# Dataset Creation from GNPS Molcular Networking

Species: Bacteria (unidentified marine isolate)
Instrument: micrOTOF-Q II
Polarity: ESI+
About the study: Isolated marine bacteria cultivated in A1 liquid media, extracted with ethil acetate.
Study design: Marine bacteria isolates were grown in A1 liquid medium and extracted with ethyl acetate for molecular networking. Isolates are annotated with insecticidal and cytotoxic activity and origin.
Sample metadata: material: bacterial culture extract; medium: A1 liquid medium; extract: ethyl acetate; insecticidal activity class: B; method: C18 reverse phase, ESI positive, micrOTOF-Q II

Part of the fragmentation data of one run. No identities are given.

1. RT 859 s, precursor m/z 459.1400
No.	mass	RA [%]
1	95.045	6
2	97.062	6
3	105.064	7
4	297.079	13
5	305.068	5
6	319.054	100
7	319.179	5
8	320.067	11
9	367.115	8
10	379.037	6
11	403.107	5
12	403.283	5
13	421.297	6
14	439.120	7
15	442.122	6
16	443.142	6
17	457.336	6
18	459.145	45

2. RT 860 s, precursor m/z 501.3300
No.	mass	RA [%]
1	133.084	99
2	173.058	72
3	269.092	78
4	287.091	50
5	332.113	55
6	346.909	72
7	433.153	62
8	441.139	86
9	442.129	52
10	451.128	50
11	458.283	59
12	459.229	65
13	461.164	53
14	469.140	100
15	483.149	64
16	484.158	54
17	485.223	89
18	499.190	79

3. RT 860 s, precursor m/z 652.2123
No.	mass	RA [%]
1	108.055	14
2	309.073	59
3	310.078	12
4	321.071	25
5	351.086	16
6	353.211	29
7	368.158	12
8	398.202	14
9	420.150	22
10	453.116	11
11	593.145	100
12	594.144	43
13	619.193	21
14	621.191	14
15	636.204	15
16	649.283	17
17	650.214	16
18	652.210	71

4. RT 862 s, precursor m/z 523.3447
No.	mass	RA [%]
1	95.077	19
2	107.044	32
3	131.065	19
4	133.086	32
5	259.087	51
6	270.067	19
7	288.088	22
8	297.068	43
9	305.075	18
10	333.224	21
11	353.211	29
12	397.248	18
13	413.109	21
14	454.144	100
15	455.159	76
16	508.142	41
17	521.219	50
18	523.339	33

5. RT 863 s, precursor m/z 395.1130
No.	mass	RA [%]
1	98.092	99
2	105.059	23
3	107.080	55
4	153.057	25
5	259.145	27
6	275.095	44
7	289.070	25
8	292.088	30
9	298.107	25
10	308.190	35
11	320.095	47
12	362.100	50
13	364.133	50
14	371.005	24
15	377.291	31
16	379.111	36
17	382.304	44
18	393.245	100

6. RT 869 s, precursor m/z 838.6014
No.	mass	RA [%]
1	337.253	10
2	354.273	15
3	379.316	8
4	386.100	11
5	391.305	10
6	407.122	10
7	408.309	34
8	416.145	9
9	430.286	85
10	431.294	100
11	432.291	37
12	433.141	34
13	433.295	10
14	434.159	15
15	435.139	9
16	465.323	9
17	538.162	9
18	838.595	41

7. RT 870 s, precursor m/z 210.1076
No.	mass	RA [%]
1	89.033	8
2	90.054	4
3	102.047	5
4	103.051	5
5	115.055	100
6	116.052	25
7	117.059	24
8	118.050	7
9	119.050	3
10	127.048	4
11	128.056	3
12	130.062	5
13	134.090	4
14	141.060	8
15	142.061	12
16	143.049	10
17	154.078	3
18	169.079	10

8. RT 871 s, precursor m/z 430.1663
No.	mass	RA [%]
1	116.047	10
2	128.048	8
3	129.057	31
4	130.060	12
5	142.066	8
6	143.077	10
7	144.080	55
8	154.064	8
9	157.047	8
10	158.059	33
11	172.074	42
12	173.062	18
13	356.133	33
14	380.119	12
15	393.129	9
16	398.134	100
17	399.138	26
18	411.292	11

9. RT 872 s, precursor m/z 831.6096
No.	mass	RA [%]
1	319.240	12
2	337.256	43
3	338.261	11
4	354.278	84
5	355.279	27
6	372.291	17
7	373.292	12
8	390.297	9
9	408.312	100
10	409.312	30
11	410.307	7
12	425.338	6
13	427.268	8
14	430.160	13
15	814.594	3
16	815.611	49
17	816.616	35
18	817.620	10

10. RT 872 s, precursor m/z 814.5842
No.	mass	RA [%]
1	100.069	8
2	337.253	15
3	354.279	52
4	355.268	33
5	372.290	35
6	373.294	13
7	390.292	15
8	391.295	7
9	407.127	10
10	408.092	13
11	408.308	100
12	409.145	7
13	409.318	45
14	410.314	7
15	411.124	7
16	430.166	52
17	431.171	28
18	432.178	12

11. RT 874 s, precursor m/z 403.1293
No.	mass	RA [%]
1	126.036	2
2	128.046	15
3	129.048	3
4	130.060	10
5	133.054	2
6	146.059	4
7	156.045	4
8	174.054	3
9	288.092	2
10	291.179	2
11	351.235	2
12	352.126	2
13	370.146	7
14	383.154	3
15	384.266	2
16	400.352	1
17	401.164	4
18	403.129	100

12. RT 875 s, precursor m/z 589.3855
No.	mass	RA [%]
1	97.023	72
2	173.069	40
3	273.197	70
4	299.175	48
5	341.082	55
6	354.107	57
7	363.110	44
8	370.149	52
9	372.132	43
10	398.346	39
11	410.077	56
12	447.132	39
13	480.195	100
14	529.167	47
15	530.212	48
16	557.105	54
17	570.169	61
18	587.238	54

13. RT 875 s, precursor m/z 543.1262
No.	mass	RA [%]
1	104.998	7
2	285.077	17
3	286.094	7
4	293.094	6
5	297.076	100
6	299.077	11
7	309.112	13
8	352.129	8
9	450.029	6
10	472.202	9
11	483.210	7
12	507.103	14
13	508.117	7
14	523.164	7
15	525.109	30
16	526.107	21
17	541.253	22
18	541.568	7

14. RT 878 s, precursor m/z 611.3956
No.	mass	RA [%]
1	120.048	23
2	267.078	25
3	271.106	45
4	296.140	30
5	297.077	48
6	299.104	25
7	313.113	100
8	314.108	25
9	315.108	25
10	325.117	43
11	342.127	42
12	548.143	27
13	568.168	25
14	580.151	31
15	581.191	25
16	594.186	28
17	609.202	59
18	609.393	23

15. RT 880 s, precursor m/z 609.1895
No.	mass	RA [%]
1	130.061	10
2	173.065	20
3	271.095	42
4	295.099	11
5	296.148	13
6	297.071	41
7	313.118	100
8	325.110	25
9	328.097	12
10	342.133	21
11	343.081	12
12	353.109	11
13	591.174	17
14	592.174	10
15	594.201	22
16	607.185	14
17	607.409	25
18	609.189	69

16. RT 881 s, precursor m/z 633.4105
No.	mass	RA [%]
1	293.080	51
2	295.097	45
3	297.082	50
4	321.196	33
5	324.100	35
6	326.109	34
7	330.117	37
8	332.078	55
9	335.095	100
10	336.101	69
11	354.108	58
12	364.091	75
13	381.290	46
14	430.109	44
15	552.313	36
16	562.366	35
17	631.238	34
18	631.375	35

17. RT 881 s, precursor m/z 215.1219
No.	mass	RA [%]
1	102.037	72
2	103.050	52
3	105.037	43
4	107.048	53
5	115.054	53
6	118.037	39
7	119.036	38
8	120.044	63
9	121.067	24
10	125.104	26
11	129.040	50
12	130.051	64
13	131.054	100
14	133.056	22
15	134.065	24
16	138.050	26
17	158.064	24
18	213.051	40

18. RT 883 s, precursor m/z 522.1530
No.	mass	RA [%]
1	130.066	21
2	270.079	6
3	288.087	13
4	312.099	9
5	313.105	9
6	314.116	13
7	324.108	15
8	333.073	14
9	342.106	5
10	351.081	18
11	352.092	5
12	374.113	7
13	412.115	100
14	413.115	24
15	414.131	7
16	462.126	8
17	519.238	5
18	520.165	6

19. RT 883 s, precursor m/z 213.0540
No.	mass	RA [%]
1	91.056	7
2	95.046	7
3	98.021	6
4	102.031	100
5	103.047	28
6	114.046	6
7	115.055	97
8	118.043	7
9	120.042	11
10	125.037	6
11	127.073	7
12	129.050	41
13	130.037	60
14	131.034	10
15	132.048	6
16	153.046	8
17	166.059	7
18	213.051	17

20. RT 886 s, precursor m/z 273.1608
No.	mass	RA [%]
1	86.122	3
2	91.036	3
3	94.056	11
4	96.064	7
5	106.048	6
6	107.048	55
7	108.052	13
8	118.036	3
9	121.080	15
10	122.077	20
11	123.085	9
12	132.092	3
13	135.048	5
14	144.058	4
15	151.074	8
16	173.068	4
17	271.136	3
18	273.159	100

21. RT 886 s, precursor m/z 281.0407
No.	mass	RA [%]
1	102.041	69
2	103.052	60
3	105.056	85
4	133.006	75
5	133.078	100
6	171.846	33
7	237.118	96
8	253.052	71

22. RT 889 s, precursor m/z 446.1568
No.	mass	RA [%]
1	142.068	30
2	144.078	60
3	157.074	32
4	158.055	47
5	333.115	37
6	338.110	32
7	340.100	29
8	357.097	37
9	359.061	29
10	364.096	100
11	365.095	34
12	382.112	69
13	414.143	67
14	426.120	29
15	427.110	33
16	427.274	88
17	444.146	52
18	446.160	65

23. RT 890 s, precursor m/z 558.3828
No.	mass	RA [%]
1	133.080	68
2	259.097	43
3	268.086	31
4	279.063	43
5	281.072	34
6	327.200	37
7	380.325	91
8	393.159	32
9	394.200	44
10	401.191	31
11	432.348	36
12	452.135	32
13	509.165	49
14	513.465	36
15	539.175	39
16	541.354	34
17	556.171	51
18	558.381	100

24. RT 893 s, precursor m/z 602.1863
No.	mass	RA [%]
1	96.013	7
2	124.113	7
3	292.073	7
4	303.161	8
5	306.123	9
6	319.059	15
7	328.269	7
8	340.121	9
9	371.110	8
10	380.326	11
11	397.252	7
12	568.359	8
13	583.212	9
14	586.230	9
15	588.428	7
16	599.372	7
17	600.399	16
18	602.181	100

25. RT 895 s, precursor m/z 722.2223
No.	mass	RA [%]
1	265.081	12
2	292.096	18
3	293.085	15
4	307.098	9
5	309.115	7
6	335.091	11
7	353.105	25
8	358.162	7
9	370.127	68
10	371.129	19
11	405.126	11
12	409.115	7
13	410.108	8
14	522.177	17
15	625.281	7
16	702.164	7
17	703.371	7
18	722.227	100

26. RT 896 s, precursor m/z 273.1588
No.	mass	RA [%]
1	97.020	7
2	101.052	7
3	103.053	31
4	104.059	19
5	105.062	21
6	107.050	40
7	109.075	18
8	120.052	16
9	121.063	26
10	122.066	20
11	133.057	7
12	134.065	9
13	135.045	10
14	150.067	8
15	165.093	14
16	230.144	7
17	257.148	8
18	273.160	100

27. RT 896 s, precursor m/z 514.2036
No.	mass	RA [%]
1	109.110	12
2	201.047	11
3	254.093	11
4	285.089	11
5	293.107	12
6	304.080	13
7	320.063	13
8	328.099	33
9	347.088	42
10	365.086	18
11	391.263	11
12	435.096	19
13	452.115	29
14	469.223	12
15	480.133	20
16	482.145	14
17	496.218	12
18	512.143	100

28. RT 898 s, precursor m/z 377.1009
No.	mass	RA [%]
1	107.045	19
2	115.050	17
3	121.026	14
4	135.038	17
5	144.079	9
6	173.057	36
7	291.090	12
8	291.182	10
9	293.077	10
10	307.102	12
11	316.088	9
12	331.099	20
13	343.074	19
14	359.108	20
15	360.080	9
16	361.069	23
17	375.164	16
18	377.101	100

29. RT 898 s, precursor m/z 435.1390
No.	mass	RA [%]
1	91.050	4
2	107.041	4
3	173.059	4
4	285.075	10
5	311.091	100
6	312.098	20
7	315.173	9
8	328.185	9
9	329.176	5
10	351.229	5
11	401.290	5
12	419.283	6
13	433.288	3

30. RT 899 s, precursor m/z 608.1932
No.	mass	RA [%]
1	266.080	6
2	294.106	7
3	298.072	7
4	312.119	100
5	313.119	30
6	321.024	5
7	345.103	6
8	352.113	6
9	355.256	5
10	398.346	5
11	451.230	9
12	452.220	7
13	548.161	6
14	578.179	6
15	590.219	6
16	593.186	7
17	606.152	13
18	606.375	7

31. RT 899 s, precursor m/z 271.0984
No.	mass	RA [%]
1	91.049	63
2	103.048	45
3	105.075	76
4	107.065	40
5	109.100	61
6	115.057	94
7	116.051	32
8	117.064	74
9	119.054	71
10	121.061	79
11	127.111	31
12	132.087	100
13	133.064	84
14	160.117	50
15	218.888	31

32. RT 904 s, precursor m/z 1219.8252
No.	mass	RA [%]
1	271.167	4
2	335.235	14
3	336.232	3
4	353.247	62
5	354.249	19
6	371.256	37
7	372.262	9
8	389.268	57
9	390.269	14
10	813.549	100
11	814.553	55
12	815.555	17
13	816.568	4

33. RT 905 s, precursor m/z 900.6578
No.	mass	RA [%]
1	104.110	17
2	319.243	14
3	353.100	9
4	440.362	25
5	441.357	41
6	442.361	30
7	454.116	9
8	459.356	20
9	478.383	11
10	480.329	33
11	494.389	33
12	495.390	100
13	496.192	19
14	496.392	46
15	497.142	19
16	497.353	11
17	498.340	14
18	584.435	8

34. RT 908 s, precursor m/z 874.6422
No.	mass	RA [%]
1	361.296	16
2	380.299	25
3	397.301	41
4	398.307	32
5	410.101	22
6	415.322	100
7	416.318	72
8	417.333	53
9	434.335	21
10	440.347	16
11	452.346	24
12	465.295	32
13	469.366	49
14	470.124	38
15	470.322	19
16	472.259	19
17	473.320	64
18	494.395	17

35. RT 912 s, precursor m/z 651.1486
No.	mass	RA [%]
1	277.083	7
2	285.073	5
3	291.076	3
4	295.092	4
5	297.073	5
6	305.075	4
7	308.065	8
8	309.083	4
9	321.074	4
10	323.083	3
11	349.067	11
12	367.081	100
13	368.083	18
14	369.105	7

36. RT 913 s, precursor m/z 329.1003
No.	mass	RA [%]
1	102.031	14
2	108.040	17
3	110.061	31
4	120.077	15
5	169.072	17
6	173.092	16
7	267.109	19
8	271.135	15
9	279.079	19
10	283.072	22
11	295.237	21
12	296.123	15
13	297.072	100
14	298.075	34
15	300.148	16
16	313.253	32
17	314.247	15
18	327.160	20

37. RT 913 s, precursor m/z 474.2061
No.	mass	RA [%]
1	103.055	4
2	105.070	18
3	275.108	3
4	281.073	3
5	297.073	3
6	301.114	3
7	320.064	3
8	370.142	3
9	388.236	2
10	425.131	2
11	427.064	4
12	455.295	2
13	456.134	3
14	458.309	3
15	459.271	3
16	470.085	2
17	472.297	4
18	474.203	100

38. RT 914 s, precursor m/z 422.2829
No.	mass	RA [%]
1	105.068	6
2	307.237	10
3	311.217	6
4	313.176	6
5	317.232	6
6	335.233	26
7	351.238	15
8	352.235	16
9	353.245	100
10	354.236	13
11	368.306	8
12	369.240	57
13	370.243	18
14	371.257	68
15	387.257	25
16	389.264	67
17	390.079	7
18	422.281	20

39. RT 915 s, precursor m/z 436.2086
No.	mass	RA [%]
1	106.063	3
2	120.075	4
3	130.061	2
4	173.061	3
5	263.182	2
6	288.100	6
7	289.100	5
8	290.125	2
9	302.125	3
10	334.102	2
11	358.087	2
12	383.245	3
13	386.170	4
14	404.184	15
15	418.162	3
16	419.152	3
17	420.250	2
18	436.210	100

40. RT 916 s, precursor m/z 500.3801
No.	mass	RA [%]
1	107.078	14
2	133.092	11
3	285.068	13
4	297.082	47
5	298.101	15
6	327.198	53
7	337.256	23
8	355.261	17
9	366.135	11
10	429.298	57
11	430.325	14
12	445.293	39
13	447.308	74
14	447.459	11
15	448.306	30
16	465.338	100
17	466.345	42
18	471.146	16

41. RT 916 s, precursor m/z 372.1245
No.	mass	RA [%]
1	103.049	3
2	107.086	3
3	130.065	26
4	151.067	3
5	271.097	3
6	272.102	4
7	295.091	3
8	301.221	5
9	304.118	4
10	317.149	3
11	319.212	3
12	324.120	3
13	334.118	4
14	335.225	3
15	352.135	7
16	353.112	5
17	370.147	52
18	372.122	100

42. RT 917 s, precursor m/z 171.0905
No.	mass	RA [%]
1	79.979	13
2	102.046	28
3	103.048	100
4	103.986	7
5	104.055	12
6	115.044	32
7	129.037	51

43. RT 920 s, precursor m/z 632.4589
No.	mass	RA [%]
1	277.085	10
2	284.101	13
3	307.201	11
4	308.213	11
5	311.212	17
6	313.089	12
7	351.107	11
8	365.252	22
9	367.109	10
10	411.243	11
11	429.231	23
12	481.351	11
13	557.393	16
14	597.140	15
15	597.424	85
16	598.421	28
17	615.424	100
18	616.437	25

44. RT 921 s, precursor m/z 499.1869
No.	mass	RA [%]
1	105.068	4
2	119.081	3
3	129.067	4
4	130.064	17
5	144.080	13
6	156.083	10
7	173.063	10
8	279.063	4
9	285.072	3
10	297.075	100
11	298.077	18
12	337.254	8
13	429.297	61
14	430.301	17
15	447.308	49
16	448.312	14
17	499.191	6

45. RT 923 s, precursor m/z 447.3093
No.	mass	RA [%]
1	103.062	20
2	107.079	25
3	271.105	26
4	296.092	26
5	296.297	19
6	305.152	24
7	319.222	32
8	337.253	56
9	353.132	21
10	386.111	22
11	414.154	23
12	414.293	37
13	416.293	25
14	428.291	36
15	429.294	100
16	430.140	30
17	430.297	20
18	432.091	26

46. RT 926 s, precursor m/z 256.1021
No.	mass	RA [%]
1	91.050	35
2	102.041	12
3	103.050	65
4	104.030	12
5	105.046	25
6	115.052	100
7	116.058	15
8	117.094	13
9	126.040	8
10	127.049	28
11	128.085	9
12	129.046	17
13	144.055	8
14	145.062	34
15	167.074	9
16	173.050	16
17	187.079	15
18	201.052	17

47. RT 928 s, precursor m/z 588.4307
No.	mass	RA [%]
1	109.103	6
2	265.165	8
3	271.224	8
4	353.212	8
5	355.263	9
6	373.249	6
7	395.101	6
8	415.254	32
9	420.116	8
10	445.141	7
11	483.342	6
12	551.191	7
13	553.394	100
14	554.385	41
15	571.195	10
16	571.411	8
17	572.395	11
18	588.432	34

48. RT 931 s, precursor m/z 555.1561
No.	mass	RA [%]
1	279.044	25
2	283.168	29
3	299.209	22
4	313.060	35
5	314.082	28
6	328.101	100
7	329.098	62
8	353.103	30
9	356.091	44
10	420.126	32
11	476.115	54
12	496.093	36
13	512.174	24
14	522.121	29
15	523.118	39
16	552.165	57
17	553.202	59
18	553.299	45

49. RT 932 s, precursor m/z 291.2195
No.	mass	RA [%]
1	70.974	10
2	103.072	47
3	105.048	43
4	106.060	21
5	108.045	32
6	117.032	20
7	129.058	26
8	129.987	35
9	130.059	35
10	139.031	36
11	147.093	43
12	248.137	40
13	262.021	17
14	262.070	19
15	275.282	26
16	285.094	38
17	289.201	47
18	289.282	100

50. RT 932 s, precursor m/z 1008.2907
No.	mass	RA [%]
1	283.088	11
2	297.080	36
3	298.079	12
4	301.073	21
5	315.087	11
6	337.072	7
7	340.125	7
8	356.151	8
9	371.144	9
10	398.140	100
11	398.339	8
12	399.132	33
13	400.136	7
14	595.181	6
15	611.159	35
16	612.159	26
17	652.223	7
18	659.211	7

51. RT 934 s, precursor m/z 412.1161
No.	mass	RA [%]
1	278.092	8
2	295.098	6
3	306.091	5
4	308.110	6
5	321.115	7
6	336.091	7
7	338.118	27
8	339.119	6
9	341.259	15
10	342.251	6
11	351.122	6
12	366.114	61
13	367.109	11
14	368.134	14
15	393.125	6
16	394.109	100
17	395.110	25
18	412.115	72

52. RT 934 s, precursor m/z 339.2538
No.	mass	RA [%]
1	94.068	45
2	106.062	39
3	168.088	38
4	226.029	47
5	277.086	62
6	279.140	40
7	280.089	62
8	281.073	32
9	282.106	32
10	297.105	50
11	298.109	34
12	299.108	46
13	303.234	100
14	306.070	41
15	319.213	34
16	321.246	31
17	323.077	84
18	337.139	58

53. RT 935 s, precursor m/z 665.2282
No.	mass	RA [%]
1	105.066	41
2	270.038	28
3	313.089	33
4	317.124	23
5	328.204	25
6	330.112	72
7	331.130	53
8	357.069	26
9	363.101	23
10	445.346	23
11	447.125	22
12	478.090	22
13	484.154	28
14	508.172	100
15	509.177	34
16	551.126	29
17	647.203	42
18	663.210	28

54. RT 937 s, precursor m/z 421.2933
No.	mass	RA [%]
1	95.089	2
2	145.097	2
3	285.084	2
4	314.166	2
5	323.233	2
6	328.189	3
7	349.292	2
8	351.240	2
9	362.090	2
10	373.030	2
11	385.310	14
12	386.113	2
13	386.326	3
14	401.266	2
15	403.312	4
16	404.112	3
17	419.312	8
18	421.289	100

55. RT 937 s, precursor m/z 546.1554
No.	mass	RA [%]
1	107.047	11
2	277.040	4
3	282.086	3
4	300.105	8
5	312.068	11
6	313.078	4
7	314.078	4
8	328.098	47
9	329.100	10
10	356.087	8
11	398.099	7
12	406.078	5
13	422.099	3
14	440.108	15
15	441.112	6
16	452.112	4
17	544.373	7
18	546.156	100

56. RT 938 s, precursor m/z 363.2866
No.	mass	RA [%]
1	91.051	44
2	94.068	32
3	95.074	39
4	97.057	34
5	103.043	31
6	105.064	81
7	107.083	45
8	109.098	100
9	143.083	46
10	279.057	47
11	297.078	45
12	299.160	36
13	300.293	32
14	320.086	36
15	326.254	33
16	329.043	32
17	345.111	35
18	361.155	50

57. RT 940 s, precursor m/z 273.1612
No.	mass	RA [%]
1	91.044	3
2	96.050	3
3	97.999	3
4	108.067	4
5	119.052	2
6	121.075	5
7	122.082	4
8	134.076	5
9	135.098	7
10	143.083	3
11	178.132	2
12	200.096	2
13	254.086	2
14	257.121	15
15	257.212	3
16	258.131	9
17	271.112	2
18	273.160	100

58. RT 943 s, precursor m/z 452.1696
No.	mass	RA [%]
1	91.055	20
2	115.052	20
3	145.094	24
4	173.060	56
5	174.060	21
6	271.104	29
7	312.121	31
8	344.093	41
9	383.279	22
10	397.296	100
11	403.203	24
12	414.317	38
13	415.306	29
14	416.297	24
15	418.160	20
16	422.096	23
17	433.330	83
18	434.293	23

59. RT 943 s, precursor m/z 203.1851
No.	mass	RA [%]
1	91.049	51
2	93.065	40
3	104.041	60
4	105.071	67
5	106.071	51
6	107.085	45
7	109.134	32
8	110.109	5
9	114.967	15
10	118.062	100
11	119.075	44
12	121.096	49
13	130.056	6
14	133.091	23
15	137.017	6
16	158.056	37

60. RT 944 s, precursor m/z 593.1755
No.	mass	RA [%]
1	262.114	44
2	294.111	53
3	297.078	100
4	323.148	40
5	329.129	40
6	330.099	42
7	354.127	40
8	370.136	48
9	373.277	39
10	383.125	40
11	462.157	37
12	465.150	43
13	546.102	36
14	564.153	36
15	574.144	38
16	576.313	37
17	590.244	36
18	591.209	75

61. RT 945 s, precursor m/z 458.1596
No.	mass	RA [%]
1	297.075	100
2	298.077	19
3	422.143	9
4	423.142	3
5	440.148	12

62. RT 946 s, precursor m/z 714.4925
No.	mass	RA [%]
1	98.093	2
2	357.125	1
3	432.344	6
4	433.344	2
5	440.131	1
6	695.181	1
7	700.296	1
8	712.376	4
9	714.490	100

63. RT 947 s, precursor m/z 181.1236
No.	mass	RA [%]
1	91.048	24
2	92.054	45
3	93.058	32
4	95.096	40
5	102.049	39
6	103.054	32
7	105.081	100
8	106.083	58
9	107.085	74
10	108.072	39
11	111.076	34
12	117.072	27
13	121.054	42
14	123.081	28
15	124.089	28
16	135.119	36
17	137.119	41
18	139.068	34

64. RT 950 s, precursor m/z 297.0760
No.	mass	RA [%]
1	95.077	100
2	107.079	16
3	122.081	39
4	129.063	47
5	129.878	11
6	190.190	22
7	261.189	66
8	262.842	11
9	263.057	15
10	266.067	49
11	267.102	60
12	270.083	38
13	277.088	40
14	279.073	54
15	281.034	24
16	282.161	52
17	286.146	8
18	295.176	8

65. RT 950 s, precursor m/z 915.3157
No.	mass	RA [%]
1	285.079	24
2	288.282	17
3	297.075	100
4	298.081	79
5	352.107	18
6	367.075	31
7	383.112	22
8	387.069	16
9	411.158	17
10	458.156	49
11	459.178	25
12	460.158	51
13	461.314	17
14	480.154	22
15	507.153	22
16	507.336	40
17	508.159	31
18	574.361	17

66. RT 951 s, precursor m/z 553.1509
No.	mass	RA [%]
1	173.060	4
2	257.081	11
3	269.082	100
4	270.082	17
5	271.085	4
6	279.063	5
7	285.076	47
8	286.081	8
9	297.073	40
10	298.080	5
11	535.141	19
12	536.154	7
13	553.150	28

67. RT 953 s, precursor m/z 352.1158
No.	mass	RA [%]
1	91.033	3
2	105.061	4
3	120.041	5
4	266.082	17
5	267.079	6
6	274.094	4
7	320.095	10
8	336.116	3
9	338.103	86
10	339.107	19
11	340.110	4
12	343.114	3
13	344.276	5
14	352.115	100

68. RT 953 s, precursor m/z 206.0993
No.	mass	RA [%]
1	58.914	7
2	103.043	36
3	104.043	29
4	105.071	36
5	107.043	29
6	115.053	54
7	117.027	30
8	123.995	44
9	128.052	57
10	129.043	100
11	130.064	42
12	133.982	10
13	134.100	35
14	174.091	39
15	175.091	27

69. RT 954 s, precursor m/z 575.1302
No.	mass	RA [%]
1	119.077	6
2	275.100	5
3	279.062	39
4	280.074	6
5	283.163	6
6	292.079	14
7	297.078	69
8	298.074	14
9	301.059	8
10	319.055	64
11	320.057	12
12	325.100	5
13	328.112	10
14	331.093	5
15	397.233	6
16	465.202	5
17	527.153	6
18	575.129	100

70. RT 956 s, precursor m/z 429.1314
No.	mass	RA [%]
1	173.058	7
2	264.068	5
3	277.093	5
4	291.063	5
5	315.122	5
6	342.119	5
7	349.089	5
8	350.099	5
9	351.091	31
10	352.093	25
11	355.132	5
12	369.125	6
13	370.097	10
14	371.108	5
15	379.086	20
16	380.092	5
17	411.106	100
18	412.112	32

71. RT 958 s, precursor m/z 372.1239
No.	mass	RA [%]
1	129.052	2
2	130.067	4
3	254.078	2
4	258.084	1
5	283.090	2
6	284.098	1
7	299.099	2
8	300.102	12
9	301.102	5
10	301.204	1
11	310.089	2
12	328.092	2
13	329.103	3
14	330.103	1
15	337.229	1
16	338.073	3
17	354.118	2
18	372.122	100

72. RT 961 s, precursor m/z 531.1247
No.	mass	RA [%]
1	107.077	6
2	173.066	24
3	262.084	8
4	279.063	11
5	285.075	100
6	286.077	12
7	297.075	78
8	298.080	10
9	371.135	7
10	469.138	7
11	497.198	7
12	501.122	6
13	511.128	5
14	513.123	28
15	514.105	13
16	528.169	8
17	529.177	14
18	529.337	7

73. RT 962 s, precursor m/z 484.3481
No.	mass	RA [%]
1	115.070	43
2	131.089	55
3	132.081	72
4	271.103	51
5	298.098	100
6	308.095	68
7	339.121	46
8	359.156	54
9	368.148	70
10	379.081	49
11	385.112	62
12	392.170	60
13	409.116	64
14	451.292	54
15	464.415	48
16	464.721	70
17	465.118	47
18	482.343	83

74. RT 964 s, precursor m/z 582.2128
No.	mass	RA [%]
1	173.060	23
2	174.063	7
3	201.059	7
4	253.086	22
5	271.097	68
6	272.100	10
7	294.103	6
8	312.124	64
9	313.124	20
10	382.162	37
11	383.179	6
12	383.324	14
13	384.326	5
14	401.346	6
15	564.208	23
16	565.199	6
17	580.156	6
18	582.211	100
